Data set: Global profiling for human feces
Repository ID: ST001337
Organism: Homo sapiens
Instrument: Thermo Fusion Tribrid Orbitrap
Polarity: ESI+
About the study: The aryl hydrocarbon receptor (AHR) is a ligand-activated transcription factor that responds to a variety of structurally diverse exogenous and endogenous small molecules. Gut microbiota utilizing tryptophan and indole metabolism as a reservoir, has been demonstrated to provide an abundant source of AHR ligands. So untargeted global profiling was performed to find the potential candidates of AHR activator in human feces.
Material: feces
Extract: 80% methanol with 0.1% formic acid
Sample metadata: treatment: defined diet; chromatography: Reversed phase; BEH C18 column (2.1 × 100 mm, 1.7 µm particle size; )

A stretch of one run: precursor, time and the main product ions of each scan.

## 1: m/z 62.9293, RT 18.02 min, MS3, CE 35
62.9293 100

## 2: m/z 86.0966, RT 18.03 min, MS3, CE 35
80.8724 34
86.0971 100

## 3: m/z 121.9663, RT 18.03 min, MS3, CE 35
62.9297 100
66.7715 56
77.2757 59

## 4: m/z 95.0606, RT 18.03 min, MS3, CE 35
51.8501 15
54.0344 22
57.7293 16
68.0498 35
95.0610 100

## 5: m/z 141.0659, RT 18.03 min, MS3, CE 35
71.5679 87
78.8056 100
84.6526 98

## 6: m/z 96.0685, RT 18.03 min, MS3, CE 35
52.6874 71
68.0497 100

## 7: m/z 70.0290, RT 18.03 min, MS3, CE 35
52.6774 85
54.3095 100
61.6229 87

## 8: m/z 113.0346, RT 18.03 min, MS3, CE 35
53.4047 94
105.5300 100

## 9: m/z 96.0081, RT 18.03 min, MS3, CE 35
54.3431 68
54.5256 100
56.2867 68
56.5558 70
57.4738 75
59.1967 67
59.7977 71
60.0582 67
65.6153 70
65.6511 70
67.1321 70
69.9036 77
70.6064 68
73.5724 75
75.6511 68
77.3569 68
80.6577 79
82.9077 82
84.0250 73
86.2457 67
89.9202 75

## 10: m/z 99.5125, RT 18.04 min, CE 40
70.3159 96
74.3878 100

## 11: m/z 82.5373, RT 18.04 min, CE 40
77.3466 97
77.5838 99
79.7240 100

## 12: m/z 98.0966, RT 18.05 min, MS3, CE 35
59.9663 60
70.0658 73
84.2460 65
98.0970 100
